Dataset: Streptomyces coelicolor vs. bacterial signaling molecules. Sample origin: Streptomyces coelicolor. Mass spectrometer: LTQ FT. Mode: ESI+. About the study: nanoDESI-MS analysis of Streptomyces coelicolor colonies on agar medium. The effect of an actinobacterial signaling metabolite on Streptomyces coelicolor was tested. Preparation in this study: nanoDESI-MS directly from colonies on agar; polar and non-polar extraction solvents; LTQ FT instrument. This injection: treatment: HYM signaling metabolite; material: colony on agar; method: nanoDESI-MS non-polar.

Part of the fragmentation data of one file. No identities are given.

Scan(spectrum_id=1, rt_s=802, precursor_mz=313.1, mass_to_charge=[131.9,133.0,180.1,195.1,196.1,197.1,213.1,266.1,267.1,268.2,282.1,294.1,295.1,296.2,297.2,303.3,304.0,304.7], intensity=[91,25,4,28,4,49,6,6,6,20,7,100,59,45,6,9,23,14])

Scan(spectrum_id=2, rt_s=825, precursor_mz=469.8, mass_to_charge=[323.1,324.2,336.2,338.4,339.2,357.2,425.3,430.0,451.2,452.2,460.3,461.5], intensity=[6,23,7,100,6,8,14,5,85,65,7,8])

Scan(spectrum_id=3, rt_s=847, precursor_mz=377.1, mass_to_charge=[132.1,229.0,231.1,245.1,249.3,261.0,262.1,331.2,332.2,341.3,345.2,358.1,359.1,360.1,367.2,367.8], intensity=[10,7,17,32,4,100,13,5,5,5,8,36,43,17,5,8])

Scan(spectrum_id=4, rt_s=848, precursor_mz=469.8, mass_to_charge=[244.2,289.1,338.4,355.1,411.2,442.2,451.3,452.3,453.0], intensity=[4,15,100,5,4,6,73,51,5])

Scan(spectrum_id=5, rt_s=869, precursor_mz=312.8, mass_to_charge=[131.9,195.1,197.1,294.0,295.2,296.2,303.1,303.8,304.7], intensity=[100,18,19,43,31,4,7,11,6])

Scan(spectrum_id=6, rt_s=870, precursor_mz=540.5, mass_to_charge=[203.2,360.3,410.2,421.3,425.3,427.4,481.7,495.3,521.3,522.3,523.3], intensity=[13,100,8,12,7,13,4,8,42,44,44])

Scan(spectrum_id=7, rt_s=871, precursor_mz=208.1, mass_to_charge=[84.1,125.0,136.0,137.0,137.9,153.0,162.0,163.1,164.0,165.2,166.0,179.1,180.1,181.1,187.0,189.1,190.0,191.0,192.0], intensity=[5,11,12,9,5,4,8,6,20,5,37,10,6,100,5,29,72,16,59])

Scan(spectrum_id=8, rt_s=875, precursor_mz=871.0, mass_to_charge=[338.3,339.3,366.5,420.2,475.1,476.1,551.6,644.5,655.4,690.5,851.3,852.3,853.3,854.1,858.3], intensity=[100,87,9,11,8,12,7,4,9,7,13,24,14,11,4])

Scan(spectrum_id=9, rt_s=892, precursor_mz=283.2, mass_to_charge=[150.1,163.1,170.1,184.2,192.0,192.8,198.2,247.2,248.2,250.1,251.1,264.1,265.1,266.1,273.0,273.6,274.1], intensity=[5,5,5,4,89,33,4,47,13,41,6,10,100,23,42,10,7])

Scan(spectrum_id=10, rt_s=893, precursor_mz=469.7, mass_to_charge=[288.2,289.2,324.2,329.0,338.3,340.1,354.1,355.2,356.2,357.3,395.2,402.9,424.3,434.1,437.4,451.2,452.2,459.2,460.3,461.3], intensity=[5,10,14,7,100,4,9,17,5,7,5,4,6,8,15,77,41,6,22,9])

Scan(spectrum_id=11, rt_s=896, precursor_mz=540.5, mass_to_charge=[203.1,360.4,424.3,427.3,495.3,497.4,521.4,522.3,523.3,530.6], intensity=[18,100,4,8,5,6,22,59,24,4])

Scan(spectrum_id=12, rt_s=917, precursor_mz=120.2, mass_to_charge=[71.9,72.9,73.8,101.9], intensity=[11,20,95,100])

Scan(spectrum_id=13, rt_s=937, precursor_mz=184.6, mass_to_charge=[86.0,105.0,136.1,138.0,139.1,156.1,157.1,166.0,166.9,168.0,175.7], intensity=[9,23,6,9,7,13,16,71,100,11,5])

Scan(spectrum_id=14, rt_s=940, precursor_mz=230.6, mass_to_charge=[69.9,86.0,114.9,116.0,127.0,140.9,159.0,160.1,184.0,185.0,186.1,212.1,213.0,214.1], intensity=[15,6,57,8,6,14,64,4,87,16,20,100,46,12])

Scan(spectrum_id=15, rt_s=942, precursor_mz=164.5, mass_to_charge=[95.0,118.9,123.0,143.0,145.9,146.9,151.8], intensity=[5,28,21,11,38,100,4])

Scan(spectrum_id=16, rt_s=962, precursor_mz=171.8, mass_to_charge=[88.1,102.1,110.0,125.0,126.1,129.9,135.0,139.0,143.0,151.1,152.9,153.9,155.0], intensity=[6,5,15,12,21,7,6,7,14,6,100,31,25])

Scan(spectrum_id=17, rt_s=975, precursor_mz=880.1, mass_to_charge=[764.3,805.9,816.5,843.4,847.0,860.5,861.3,862.0,862.5,863.6], intensity=[5,6,6,14,14,13,100,45,43,7])

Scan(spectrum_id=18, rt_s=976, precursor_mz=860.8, mass_to_charge=[376.4,616.3,617.5,619.4,647.4,730.1,746.6,747.3,764.5,800.4,828.7,841.4,842.3,843.4,844.5], intensity=[5,4,5,40,22,10,4,4,9,4,10,62,95,100,34])

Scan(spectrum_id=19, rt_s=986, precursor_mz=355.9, mass_to_charge=[129.1,130.0,147.1,148.0,174.9,176.1,187.0,209.0,226.0,229.1,240.1,253.1,265.1,309.2,310.3,311.1,319.2,337.1,338.2,339.1,346.2,347.0,347.9], intensity=[25,44,62,6,7,7,5,27,6,9,9,6,4,8,7,14,11,100,75,9,20,12,4])

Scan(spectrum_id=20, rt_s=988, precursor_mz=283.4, mass_to_charge=[150.1,156.1,170.1,184.1,192.0,192.8,198.2,212.1,247.2,248.2,250.1,251.1,264.1,265.1,266.1,273.0,273.7], intensity=[4,5,4,4,86,46,6,6,46,17,37,8,8,100,37,29,29])

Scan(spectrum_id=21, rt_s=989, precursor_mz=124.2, mass_to_charge=[80.9,82.9,94.9,96.0,104.9,105.9], intensity=[30,12,100,17,15,16])

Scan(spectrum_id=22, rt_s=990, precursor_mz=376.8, mass_to_charge=[132.0,229.2,245.1,261.1,262.1,263.2,316.0,331.1,340.2,344.3,357.2,358.1,359.3,360.3,366.9], intensity=[10,11,31,100,12,7,4,4,5,6,4,57,44,12,14])

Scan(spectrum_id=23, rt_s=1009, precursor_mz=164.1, mass_to_charge=[95.0,105.0,107.0,119.0,120.0,121.0,122.0,123.0,135.1,136.0,142.8,145.0,145.9,146.9,151.8], intensity=[4,5,8,6,5,16,5,5,5,9,25,17,100,33,13])

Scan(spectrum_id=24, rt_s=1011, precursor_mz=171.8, mass_to_charge=[88.0,110.0,125.0,126.0,127.0,129.9,143.1,144.1,152.9,154.1,155.1], intensity=[5,12,9,24,4,5,7,5,100,32,26])

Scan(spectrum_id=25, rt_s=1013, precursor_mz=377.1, mass_to_charge=[132.0,148.0,229.0,231.0,245.1,249.1,259.3,261.0,262.1,331.1,341.2,344.3,345.2,358.2,359.2,360.3,366.8,367.3], intensity=[14,11,11,17,51,5,4,100,14,5,5,7,6,49,48,12,6,12])

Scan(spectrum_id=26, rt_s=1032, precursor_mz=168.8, mass_to_charge=[70.0,76.9,94.9,119.9,121.0,121.9,124.0,141.1,150.0,150.9,151.9], intensity=[12,5,19,58,20,62,20,13,12,100,88])

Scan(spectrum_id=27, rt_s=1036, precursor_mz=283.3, mass_to_charge=[150.1,163.2,192.0,192.8,198.2,212.3,247.2,248.3,250.1,251.2,264.2,265.1,266.1,273.1,273.8], intensity=[4,5,85,32,5,4,54,14,42,7,11,100,30,41,17])

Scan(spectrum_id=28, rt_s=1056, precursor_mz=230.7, mass_to_charge=[69.9,86.0,97.0,114.9,116.0,127.0,141.0,158.9,160.0,184.0,185.1,186.0,212.0,213.0,214.2], intensity=[20,5,4,59,8,8,14,68,6,82,10,22,100,53,12])

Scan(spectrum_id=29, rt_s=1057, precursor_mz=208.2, mass_to_charge=[125.0,136.1,162.0,164.0,166.0,179.0,181.0,189.1,190.0,191.1,192.0], intensity=[6,10,9,17,35,6,100,20,50,19,54])

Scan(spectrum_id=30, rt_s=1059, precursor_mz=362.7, mass_to_charge=[147.1,148.1,182.1,215.1,229.1,231.1,245.2,246.1,249.2,263.0,273.0,326.0,331.4,332.3,343.3,344.2,345.2,346.3,352.7,353.2,354.0], intensity=[7,8,14,14,12,28,16,8,13,4,6,6,6,7,7,100,40,10,14,10,11])

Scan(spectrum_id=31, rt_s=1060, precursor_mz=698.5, mass_to_charge=[341.2,360.4,361.4,550.5,551.4,552.5,553.5,653.3,679.4,680.5,681.5], intensity=[5,87,8,14,100,40,4,4,16,31,15])

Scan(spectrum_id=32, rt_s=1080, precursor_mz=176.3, mass_to_charge=[59.8,116.0,129.0,129.9,157.0,158.0,158.9], intensity=[26,22,5,20,70,62,100])

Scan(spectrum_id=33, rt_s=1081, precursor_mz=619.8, mass_to_charge=[282.2,303.3,321.3,338.3,379.2,506.2,600.3,601.3,602.3], intensity=[37,4,5,100,7,9,11,11,7])

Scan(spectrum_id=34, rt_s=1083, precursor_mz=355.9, mass_to_charge=[129.1,130.1,147.0,147.9,174.9,176.1,209.1,224.1,226.1,227.1,229.1,240.1,265.1,283.2,308.1,309.4,310.2,311.3,312.0,320.4,323.1,325.2,333.2,337.2,338.2,339.1,345.9,346.6], intensity=[17,36,60,10,6,15,29,7,13,7,5,5,7,13,6,6,17,12,5,8,5,7,7,100,92,11,17,7])

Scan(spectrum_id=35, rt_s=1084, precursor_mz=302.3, mass_to_charge=[144.0,158.1,186.1,197.1,240.2,242.2,245.1,246.1,255.2,256.0,257.1,259.1,266.2,273.2,283.1,284.1,285.2,292.4,293.3], intensity=[9,6,12,5,4,4,15,5,6,19,5,10,5,8,57,100,21,7,4])

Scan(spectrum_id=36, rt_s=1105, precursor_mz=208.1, mass_to_charge=[125.0,136.0,137.0,149.0,153.0,162.2,163.1,164.0,165.1,165.9,179.1,180.9,189.0,190.0,191.0,192.0,198.9], intensity=[7,9,6,5,5,7,7,18,10,39,12,100,29,70,15,63,6])

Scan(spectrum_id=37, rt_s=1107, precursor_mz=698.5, mass_to_charge=[311.4,360.3,361.3,453.4,551.4,552.5,553.5,679.2,680.3,681.3], intensity=[4,76,9,6,100,35,4,17,37,16])

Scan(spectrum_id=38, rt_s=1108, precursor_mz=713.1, mass_to_charge=[468.3,470.2,565.5,566.6,581.2,596.5,598.4,615.5,639.3,667.5,669.7,693.5,694.4,695.4,696.2], intensity=[4,7,100,37,4,4,6,7,6,5,12,19,42,37,20])

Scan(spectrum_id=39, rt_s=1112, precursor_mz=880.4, mass_to_charge=[637.2,750.9,861.3,862.4,863.4], intensity=[5,7,29,100,64])

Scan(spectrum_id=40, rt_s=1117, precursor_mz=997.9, mass_to_charge=[474.2,656.5,684.4,684.9,685.4,972.5,979.4,980.3,981.5], intensity=[5,32,100,12,82,6,22,29,18])

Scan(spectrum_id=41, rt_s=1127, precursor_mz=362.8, mass_to_charge=[148.1,182.0,215.0,229.2,231.1,245.1,247.2,249.1,263.1,272.9,318.2,330.1,331.2,332.2,344.2,345.2,346.4,349.2,352.9,354.1], intensity=[5,21,16,7,26,12,5,10,6,9,5,13,10,8,100,50,15,5,26,4])

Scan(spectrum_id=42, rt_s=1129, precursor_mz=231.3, mass_to_charge=[70.0,86.1,90.0,113.0,114.9,116.1,127.0,141.0,158.9,160.1,184.0,185.0,186.2,212.0,213.0,214.0], intensity=[17,5,4,5,64,8,8,11,63,5,80,15,17,100,54,21])

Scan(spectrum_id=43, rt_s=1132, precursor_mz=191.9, mass_to_charge=[62.0,119.1,145.0,146.0,147.0,149.1,162.0,173.0,174.0,175.1,182.9], intensity=[14,6,10,10,4,4,16,100,59,5,45])

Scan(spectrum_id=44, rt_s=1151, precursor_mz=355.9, mass_to_charge=[129.0,130.0,147.0,148.0,176.0,209.0,224.0,225.0,239.0,265.0,283.3,309.3,310.2,311.2,320.4,323.2,337.2,338.3,339.2,340.3,346.3,346.9], intensity=[12,27,63,7,29,34,12,4,6,11,5,8,25,12,10,13,80,100,10,4,17,20])

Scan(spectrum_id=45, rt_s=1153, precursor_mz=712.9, mass_to_charge=[468.1,469.4,484.4,564.5,565.5,566.5,567.5,596.4,598.2,599.2,676.8,693.4,694.4,695.4,696.4], intensity=[4,5,9,6,100,26,6,7,7,8,5,18,46,41,13])

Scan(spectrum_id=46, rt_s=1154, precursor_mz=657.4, mass_to_charge=[336.1,449.3,538.4,556.2,557.2,595.3,596.4,613.3,614.4,638.3,639.3,640.4], intensity=[6,5,6,100,27,53,20,23,6,4,69,27])

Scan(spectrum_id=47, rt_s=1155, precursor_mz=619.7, mass_to_charge=[282.2,338.3,341.3,379.3,391.2,506.1,600.4,601.4,602.4], intensity=[31,100,4,4,5,13,16,14,11])

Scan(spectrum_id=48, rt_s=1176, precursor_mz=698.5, mass_to_charge=[311.3,360.4,361.5,550.5,551.5,552.6,553.7,555.2,584.3,679.3,680.3,681.4], intensity=[10,100,5,14,96,38,7,5,6,20,38,17])

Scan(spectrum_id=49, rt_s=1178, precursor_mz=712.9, mass_to_charge=[341.3,565.5,566.6,567.4,597.5,616.1,630.9,667.2,668.3,693.4,694.3,695.4,696.3], intensity=[4,100,33,12,7,4,4,4,4,37,46,25,14])

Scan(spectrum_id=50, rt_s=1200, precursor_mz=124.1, mass_to_charge=[80.9,95.0,105.1,106.0,114.6], intensity=[41,100,6,15,12])

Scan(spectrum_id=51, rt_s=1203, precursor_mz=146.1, mass_to_charge=[59.9,86.0,86.9,97.0,97.9,98.9,100.0,104.0,109.9,117.0,117.9,119.0,126.9,127.9,129.0,129.9], intensity=[8,11,22,11,11,12,26,23,4,7,68,13,21,100,59,23])
